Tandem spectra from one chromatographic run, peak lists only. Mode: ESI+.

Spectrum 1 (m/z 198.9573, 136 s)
TALL: 120.9558	138.9529	156.9695	158.9687	174.9790	176.9770 | MEDIUM: 96.9398	122.9481	123.9481	134.9406	140.9580	157.9691	175.9722	194.9928

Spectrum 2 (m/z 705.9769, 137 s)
TALL: 644.0071	705.9818 | MEDIUM: 404.0425	540.0120	602.0192	645.0163 | SHORT: 84.9616	289.9191	491.9713	544.5703	622.0195	628.8284	640.3890	685.9719

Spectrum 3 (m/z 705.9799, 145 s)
TALL: 602.0195	644.0094	705.9806 | MEDIUM: 582.0131	645.0124	685.9711 | SHORT: 394.7067	477.9973	522.0033	562.0150	580.7386	583.0117	626.2015	667.6891

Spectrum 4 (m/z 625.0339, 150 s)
TALL: 622.0281	623.0306 | MEDIUM: 540.0051 | SHORT: 393.9678	477.9880	558.0141

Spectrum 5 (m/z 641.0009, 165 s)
TALL: 602.0205 | MEDIUM: 112.0469	217.8704	309.9399	455.9839	477.9924	486.8611	510.8450	518.0104	538.0491	539.9973	582.0199	603.0180	622.0604

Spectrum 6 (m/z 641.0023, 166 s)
TALL: 602.0206	603.0269 | MEDIUM: 126.1556	172.9220	238.9655	307.9973	381.1868	530.8154	540.0202	542.0023	568.7716	582.0120	622.0287	637.9630

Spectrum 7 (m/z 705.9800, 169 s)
TALL: 644.0125	705.9764 | MEDIUM: 112.0532	158.9683	171.0086	457.9751	534.6561	546.1259	552.4391	582.0300	602.0211	645.0131	689.9709 | SHORT: 394.9162

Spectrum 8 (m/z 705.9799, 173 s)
TALL: 644.0087	705.9741 | MEDIUM: 602.0244 | SHORT: 86.0949	153.0686	240.0915	322.7032	458.7878	519.7438	541.2308	568.4348	575.9768	645.0154	685.9664

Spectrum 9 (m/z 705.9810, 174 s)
TALL: 644.0057	645.0146	705.9811 | MEDIUM: 309.0203	431.2179	433.8185	506.3257	520.8411	532.2223	533.2593	550.8137	602.0200	603.0402	622.0258

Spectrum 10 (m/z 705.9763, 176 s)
TALL: 644.0093	705.9786 | MEDIUM: 311.1486	431.4408	528.8887	540.0006	551.0845	552.8266	582.0198	602.0179	603.0363	622.0161	638.9764	645.0200

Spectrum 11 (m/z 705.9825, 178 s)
TALL: 644.0114	705.9842 | MEDIUM: 185.9523	314.9368	328.0426	458.9156	543.3927	582.0164	602.0181	625.0826	642.3273	645.0106	646.6120	685.9684

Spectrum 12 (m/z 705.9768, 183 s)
TALL: 602.0207	644.0071 | MEDIUM: 84.0804	88.0782	145.0143	205.8858	245.1418	295.1929	521.3176	533.0161	569.3547	645.0122	685.9660	705.9662

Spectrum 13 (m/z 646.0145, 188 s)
TALL: 644.0105 | MEDIUM: 340.8503	403.8110	408.9084	441.5167	465.3259	482.8951	483.2446	483.9222	519.6895	646.0075 | SHORT: 520.8185	551.8923	591.7612

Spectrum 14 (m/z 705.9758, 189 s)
TALL: 644.0078	645.0151	705.9794 | MEDIUM: 83.0223	457.8346	521.5720	582.0329	602.0204	622.0442	685.9944 | SHORT: 339.7061	506.8091	569.7771	649.3701

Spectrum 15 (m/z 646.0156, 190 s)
TALL: 644.0115 | MEDIUM: 132.0802 | SHORT: 230.1183	316.8446	347.9036	353.1328	410.8400	442.8416	490.1077	548.7674	549.0934	589.2488	591.1904	625.7236

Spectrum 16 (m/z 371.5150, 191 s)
TALL: 100.9698	118.9804	168.0010	170.9784	243.9365	245.9329	247.9373	267.9396	285.9416	288.9973	297.9880	307.9922	351.9632	355.9516

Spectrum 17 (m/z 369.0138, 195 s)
TALL: 167.9375	212.9194	229.9329	239.9374	245.9354	247.9325	265.9394	270.9321	271.9341	288.9910	307.9914	308.9866	334.9281	355.9568

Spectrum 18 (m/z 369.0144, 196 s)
TALL: 100.9707	246.9219	247.9321	265.9381	269.9366	297.9831	308.9900	329.8888	355.9539 | MEDIUM: 229.9205	271.9274	313.9419	332.9650	353.9540

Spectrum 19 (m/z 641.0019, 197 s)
TALL: 455.9918	602.0207 | MEDIUM: 320.9700	370.8673	395.9637	447.2075	451.9157	458.8134	499.3227	503.0032	518.0010	541.9999	582.0074	603.0180

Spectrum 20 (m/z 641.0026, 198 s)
TALL: 602.0220 | MEDIUM: 208.7684	217.0788	349.1323	432.8792	455.4388	455.9862	508.8968	510.7641	518.0110	587.7495	603.0179	603.0690	622.0191

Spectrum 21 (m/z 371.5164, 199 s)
TALL: 118.9815	204.9772	229.9212	243.9364	247.9318	271.9271	288.9829	291.9485	297.9874	307.0033	329.9654	355.9564 | MEDIUM: 331.9589	358.9473

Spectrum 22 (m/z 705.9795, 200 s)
TALL: 644.0082 | MEDIUM: 602.0194	622.0189	644.0893	645.0102	646.0172	705.9815 | SHORT: 84.9113	453.7983	456.0099	460.9237	583.9290	618.7025	622.0515

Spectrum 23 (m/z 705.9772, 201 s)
TALL: 644.0122	645.0109 | MEDIUM: 83.0604	113.0571	465.5404	506.8225	582.0158	602.0231	622.0208	639.7656	642.7935	704.0151	705.9806 | SHORT: 507.6194

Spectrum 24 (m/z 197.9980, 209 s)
TALL: 156.9673	158.9653	174.9737	176.9779 | MEDIUM: 88.9722	108.0699	120.9523	128.9824	138.9571	140.9592	157.9581	175.9722	192.9854	194.9065

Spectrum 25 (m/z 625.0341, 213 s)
TALL: 622.0280	623.0313 | MEDIUM: 540.0043 | SHORT: 475.9935	477.9890	541.0071	558.0141

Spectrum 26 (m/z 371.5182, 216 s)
TALL: 120.9768	204.9740	206.9635	247.9308	254.9265	271.9305	279.9777	297.9884	307.9923	311.9471	313.9415	331.9575	336.9562	355.9498

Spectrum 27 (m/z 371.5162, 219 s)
TALL: 100.9701	120.9750	208.9657	247.9291	268.9210	271.9319	271.9647	297.9860	329.9622	353.9486 | MEDIUM: 99.9973	167.9996	298.9889	316.9402

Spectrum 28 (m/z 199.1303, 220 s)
TALL: 140.9574	156.9646	174.9747	175.9700	176.9773	192.9825 | MEDIUM: 78.9827	106.9923	118.9164	120.9504	138.9512	158.9725	167.0567	177.9762

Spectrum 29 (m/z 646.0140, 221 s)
TALL: 644.0059 | MEDIUM: 208.9292	233.1530	331.9066	378.9581	428.8886	436.8713	471.8539	483.1658	521.9351	552.2565	622.0366	633.2803	644.1323

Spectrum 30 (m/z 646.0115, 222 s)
TALL: 644.0127 | MEDIUM: 435.8747	520.0974	602.0062	646.0208 | SHORT: 102.0534	130.9996	187.1418	315.3568	463.8304	464.2416	495.8327	510.7999	521.4811

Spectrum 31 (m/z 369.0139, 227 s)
TALL: 120.9777	190.9739	247.9284	271.9295	287.9931	290.8746	307.9856	308.9855	309.9584	311.9471	329.8817	331.9524	333.9503	355.9539

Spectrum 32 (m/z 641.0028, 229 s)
TALL: 602.0214	603.0189 | MEDIUM: 125.9926	204.9713	292.8852	318.9777	400.8881	428.8517	455.9905	471.9059	507.8345	582.0261	619.9673	622.0270

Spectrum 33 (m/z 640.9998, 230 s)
TALL: 602.0178	603.0296 | MEDIUM: 129.1066	252.1730	264.9230	373.9709	391.8721	438.7557	444.9360	456.0031	525.3743	582.0172	622.0172	637.9752

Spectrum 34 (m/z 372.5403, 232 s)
TALL: 212.9105	238.9408	246.9222	247.9285	265.9436	271.9330	296.9306	306.9907	307.9900	311.9514	329.9572	338.9480	353.9637	355.9555

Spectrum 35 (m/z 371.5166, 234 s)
TALL: 100.9738	204.9684	243.9396	247.9314	248.9805	271.9338	289.9451	289.9846	290.9794	297.9910	331.9527	353.0583	353.9553	355.9540

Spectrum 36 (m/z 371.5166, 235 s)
TALL: 229.9216	243.9374	245.9375	246.9195	247.9330	270.9729	271.9311	297.9888	307.9903	311.9483	313.9436	331.9565	353.9542	355.9507

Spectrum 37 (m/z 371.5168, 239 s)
TALL: 118.9815	186.9649	210.9131	247.9306	269.9427	271.9281	298.9789	313.9355	327.9886	333.9516 | MEDIUM: 182.9709	206.9684	276.9828	355.9474

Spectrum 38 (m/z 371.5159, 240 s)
TALL: 100.9735	120.9811	229.9212	243.9334	247.9305	274.9267	276.9791	285.9512	288.9317	297.9848	309.9483	311.9437	331.9489	355.9515

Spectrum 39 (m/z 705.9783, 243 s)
TALL: 644.0099	645.0101 | MEDIUM: 120.0878	184.1109	342.8645	467.4340	476.8072	487.2911	501.9516	529.7854	602.0169	664.9285	705.9786 | SHORT: 479.7505

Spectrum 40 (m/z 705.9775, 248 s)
TALL: 644.0103 | MEDIUM: 84.9626	494.8163	602.0248	645.0082	646.0222	665.9609	705.9716 | SHORT: 90.9767	130.1069	171.1099	447.5438	562.7686	654.7662

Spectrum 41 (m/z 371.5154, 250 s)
TALL: 100.9712	118.9836	120.9806	186.9602	229.9226	247.9337	254.9238	267.9905	269.9323	288.9312	297.9920	331.9485	338.0043	353.9605

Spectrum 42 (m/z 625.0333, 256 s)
TALL: 622.0285	623.0308 | MEDIUM: 540.0049 | SHORT: 331.9532	393.9686	475.9913	477.9871	541.0062	558.0164

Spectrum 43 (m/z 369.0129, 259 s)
TALL: 196.9400	228.9757	229.9199	232.9315	245.9379	247.9340	250.9117	271.9252	276.9982	279.8333	297.9868	309.9475	313.9384	355.9535

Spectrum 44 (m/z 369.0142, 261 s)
TALL: 100.9697	168.9093	212.9847	243.9380	247.9320	267.9397	271.9308	292.9206	296.9376	307.9904	313.9440	331.9493	353.9639	355.9544

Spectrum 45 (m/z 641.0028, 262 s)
TALL: 200.1334	212.9466	414.7948	423.8195	428.8355	463.9892	465.5663	491.9055	501.1724	518.0189	519.7940	545.1602	582.0200	602.0195

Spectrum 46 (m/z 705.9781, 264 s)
TALL: 644.0165	705.9774 | MEDIUM: 84.9571	269.9393	305.0389	388.1778	515.0367	535.2859	544.5289	602.0189	645.0106	648.0943	688.7191 | SHORT: 185.1636

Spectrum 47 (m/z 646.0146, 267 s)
TALL: 644.0096 | MEDIUM: 110.0727	442.8461	474.2842 | SHORT: 354.1388	387.8684	452.7995	454.8196	486.2604	504.7704	579.4652	597.8218	600.2692	622.0338

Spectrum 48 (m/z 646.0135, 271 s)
TALL: 644.0082 | MEDIUM: 129.0998	424.8371	426.9805	436.4352	539.7980	575.2614	622.0286	644.0842 | SHORT: 156.0591	410.8322	454.9636	550.6786	553.3086

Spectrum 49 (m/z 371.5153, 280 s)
TALL: 99.0099	106.0788	120.9800	229.9202	247.9278	271.9265	276.9784	287.9541	289.9410	313.9338	317.9937	330.9370	333.9488	355.9571

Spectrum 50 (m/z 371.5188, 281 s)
TALL: 100.9726	167.9393	186.9580	247.9331	296.9360	297.9881	331.9525	355.9533 | MEDIUM: 99.9934	204.9742	245.9360	254.9207	308.9905	354.9436

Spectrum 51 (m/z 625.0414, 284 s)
TALL: 622.0288	623.0302 | MEDIUM: 540.0049 | SHORT: 331.9526	393.9699	455.9849	475.9912	477.9886	541.0076	558.0159

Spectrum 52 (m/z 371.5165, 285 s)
TALL: 100.9709	229.9218	265.9479	276.9856	294.9005	297.9839	311.9503	327.9599	331.9480	335.9463	336.9482	351.9618	353.9527	355.9529

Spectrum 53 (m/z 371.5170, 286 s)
TALL: 242.9245	245.0702	247.9341	267.9395	271.9307	285.9455	287.9458	288.9386	288.9805	289.9521	311.9497	317.9934	331.9463	355.9557

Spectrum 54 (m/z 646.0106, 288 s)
TALL: 644.0082 | MEDIUM: 466.8239	484.1235	589.3796 | SHORT: 302.8866	323.3143	370.0026	391.3057	393.3533	463.8221	479.8072	486.7603	511.8385	531.9107

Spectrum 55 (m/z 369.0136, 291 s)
TALL: 100.9711	229.9221	245.9363	247.9263	281.0053	286.9819	292.7254	297.9929	311.9472	317.1989	330.8753	331.9517	338.9506	355.9503

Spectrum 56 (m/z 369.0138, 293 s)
TALL: 82.0291	100.9715	138.0943	193.9457	229.9246	243.9331	247.9338	254.9158	287.9465	311.9405	312.9290	313.9411	333.9450	353.9565

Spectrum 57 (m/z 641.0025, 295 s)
TALL: 531.8923	539.9955	602.0214 | MEDIUM: 103.0620	226.0922	413.7911	431.3213	431.9987	432.2756	514.2836	518.0022	552.7988	568.2360	603.0226

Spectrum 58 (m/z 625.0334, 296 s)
TALL: 622.0286	623.0309 | MEDIUM: 540.0057 | SHORT: 393.9673	413.9758	455.9856	477.9894	558.0167

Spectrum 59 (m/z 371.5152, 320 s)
TALL: 150.1145	173.0189	212.9183	228.9741	246.9206	247.9335	271.9371	276.9856	290.9266	291.9356	292.9398	307.9975	327.9998	351.9566

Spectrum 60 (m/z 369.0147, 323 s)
TALL: 168.0011	181.9888	228.9469	271.9272	276.1213	288.9935	290.8964	296.9339	297.9872	316.9334	355.9527	359.2402	361.3090 | MEDIUM: 150.8900

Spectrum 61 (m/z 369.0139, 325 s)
TALL: 120.9820	129.0005	160.1662	188.9765	238.9301	245.9373	247.9298	271.0053	281.9626	286.8776	320.3829	329.9593	335.9465	336.8821

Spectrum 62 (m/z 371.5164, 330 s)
TALL: 100.9713	247.9303	267.9329	269.9313	308.9925	331.9782	353.9648 | MEDIUM: 118.9946	185.9461	207.9965	271.9291	290.8882	307.0004	317.0078

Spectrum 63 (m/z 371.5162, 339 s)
TALL: 87.9943	103.0076	120.9762	185.9498	225.2323	247.9331	267.9995	271.9372	285.9523	288.9832	297.9880	300.9351	309.9464	313.9401

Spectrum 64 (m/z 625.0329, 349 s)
TALL: 622.0286	623.0317 | MEDIUM: 540.0055 | SHORT: 393.9673	477.9891	541.0073	558.0157

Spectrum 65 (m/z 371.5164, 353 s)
TALL: 100.9747	103.0077	191.9561	218.0937	270.9204	287.9420	289.9451	307.9859	312.0229	313.9463	327.9595	332.0157	353.9603	369.9684

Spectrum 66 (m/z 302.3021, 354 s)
TALL: 302.3023 | MEDIUM: 284.2929 | SHORT: 185.9363	194.9020	206.9059	207.9049	222.1520	239.7376	241.1556	241.9311	243.9297	255.9090	257.2368	258.2964

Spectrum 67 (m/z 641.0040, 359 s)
TALL: 171.9511	290.0211	326.8883	343.1263	426.1804	436.3402	451.2783	471.2804	504.7843	510.1313	546.7770	562.7716	602.0302	622.0247

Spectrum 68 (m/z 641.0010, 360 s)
TALL: 110.0777	518.7659	602.0210 | MEDIUM: 361.1694	384.3024	425.3025	436.4481	476.4517	494.1216	500.1231	500.8213	514.2975	518.0038	581.9982

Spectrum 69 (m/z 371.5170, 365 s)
TALL: 144.0012	232.9226	245.9398	247.9299	256.9849	271.9317	272.8837	288.9277	297.9891	312.9856	313.9465	316.9428	337.2704	355.9502

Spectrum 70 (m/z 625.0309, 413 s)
TALL: 622.0284	623.0307 | MEDIUM: 540.0046 | SHORT: 475.9913	477.9870

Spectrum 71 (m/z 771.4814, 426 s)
TALL: 771.4843 | MEDIUM: 279.9035	294.9456	478.8608	500.7812	509.7540	558.9579	599.2471	609.2403	617.4178	642.7614 | SHORT: 202.1295	567.7531	592.7631

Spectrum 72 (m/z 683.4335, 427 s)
TALL: 683.4333 | SHORT: 260.1272	338.2277	338.3998	345.2408	357.2321	368.8719	386.1831	393.3259	410.1156	416.3995	438.3398	520.3065	622.0346

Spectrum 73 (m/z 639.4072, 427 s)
TALL: 639.4079 | MEDIUM: 301.1407 | SHORT: 170.0767	308.2634	345.2542	358.0743	362.8866	386.0190	456.9719	553.2925	558.0184	562.0078	622.0319	636.9785

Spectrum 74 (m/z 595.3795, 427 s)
TALL: 595.3793 | SHORT: 143.0272	199.0935	205.1280	243.1137	331.8816	344.1470	359.8747	400.8287	404.2909	412.8376	424.8230	511.2723	553.1545

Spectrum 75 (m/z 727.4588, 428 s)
TALL: 727.4585 | MEDIUM: 163.1183	317.9820	397.3458	474.0161	480.7791	509.7047	552.7291	579.6953	581.2280	693.6890 | SHORT: 345.2505	397.2309	448.4026

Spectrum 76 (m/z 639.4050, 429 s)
TALL: 639.4041 | MEDIUM: 304.9002	324.3161	339.2181	347.3888	357.2249	358.2333	409.2987	423.9506	519.7941	602.0195	637.3497 | SHORT: 436.8343	449.8265

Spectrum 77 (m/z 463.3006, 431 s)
TALL: 463.3018 | MEDIUM: 393.2013 | SHORT: 127.0369	168.0939	172.0657	210.0515	223.0061	305.0911	311.1805	345.2025	356.8451	401.2466	405.2707	447.3676

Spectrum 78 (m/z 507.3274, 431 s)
TALL: 507.3274 | SHORT: 83.9159	127.0325	158.9659	200.1053	206.0629	211.9082	248.0483	302.8902	342.8794	352.8700	355.1609	392.8702	463.3685

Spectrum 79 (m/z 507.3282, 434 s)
TALL: 507.3281 | MEDIUM: 230.2514	258.9039	321.8436	339.2157	357.2209	359.8635	364.8435	418.8497	441.1956	505.3473 | SHORT: 142.0707	348.4124	399.3576

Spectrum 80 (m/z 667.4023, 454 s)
TALL: 667.3995 | MEDIUM: 272.8871	379.1831	622.0245 | SHORT: 214.0814	370.3051	385.9097	440.8463	473.1682	482.8257	514.0992	532.2138	563.6349	605.7518

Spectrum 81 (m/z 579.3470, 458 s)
TALL: 579.3480 | MEDIUM: 301.1322 | SHORT: 149.1297	183.0632	245.1047	277.1664	294.1661	299.1927	376.8254	444.8777	527.7744	532.7963	554.0900	576.4785

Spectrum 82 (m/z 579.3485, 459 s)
TALL: 579.3486 | MEDIUM: 269.0910	282.0729	339.8897	346.8852	380.8301	556.3104	576.4149 | SHORT: 224.1298	240.9087	308.9123	398.8683	483.7697	533.0855

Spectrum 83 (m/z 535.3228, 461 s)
TALL: 535.3214 | MEDIUM: 117.0359	267.1650	285.1733	303.1797 | SHORT: 135.0025	149.1299	156.9895	243.9855	258.0377	266.9787	304.1945	320.1837	330.0227

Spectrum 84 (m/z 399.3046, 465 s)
TALL: 399.3069 | SHORT: 55.9783	115.9601	176.9212	193.9221	206.9457	219.0988	287.9764	289.1685	326.9836	329.1962	355.2135	355.2697	355.9483

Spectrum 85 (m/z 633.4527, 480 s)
TALL: 633.4548 | MEDIUM: 226.9512	340.8607	351.2519	462.2612 | SHORT: 240.9176	301.0802	315.1843	322.8716	329.2397	452.8508	473.0906	522.8083	618.8467

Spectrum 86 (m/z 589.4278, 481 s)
TALL: 589.4260 | SHORT: 147.0782	213.0501	259.1279	300.8801	311.2543	326.9387	327.2227	339.9044	342.8842	349.2218	405.3910	482.7996	516.2471

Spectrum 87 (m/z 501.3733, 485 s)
TALL: 501.3766 | MEDIUM: 139.0961	158.9637	175.0314	307.2304	322.8678	347.0073	365.2079	455.1505 | SHORT: 124.9928	128.9486	186.0827	300.8853	383.0134

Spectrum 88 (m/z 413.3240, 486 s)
TALL: 413.3204 | SHORT: 122.1048	135.0926	145.0959	218.9311	242.2837	315.0570	322.8661	327.1793	327.2193	328.2302	339.2111	345.2468	410.4742

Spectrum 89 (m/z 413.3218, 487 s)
TALL: 413.3206 | MEDIUM: 95.0875	249.1109	331.2299	332.8564	339.2155 | SHORT: 123.1218	135.0395	174.9882	175.9916	193.0234	240.9171	285.2368	338.2679

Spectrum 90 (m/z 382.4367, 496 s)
TALL: 214.2512	382.4377 | MEDIUM: 84.9627	97.0633	149.1250	267.9510	308.7518	343.2111 | SHORT: 105.0719	105.1024	212.2355	215.2570	226.0865	243.2885

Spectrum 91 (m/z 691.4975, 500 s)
TALL: 691.4970 | MEDIUM: 158.8156	220.9980	278.9049	300.2045 | SHORT: 220.9418	252.9821	327.2262	362.8412	399.2860	478.8196	494.8201	528.7797	584.7897

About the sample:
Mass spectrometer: maXis
Study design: Fecal metabolomics of young male mice given human milk oligosaccharides or related oligosaccharides (2FL, 3SL, 6SL, GOS, pooled HMO) in drinking water. Feces were sampled before, during and after treatment to follow the metabolic effect over time.
Run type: blank
Method: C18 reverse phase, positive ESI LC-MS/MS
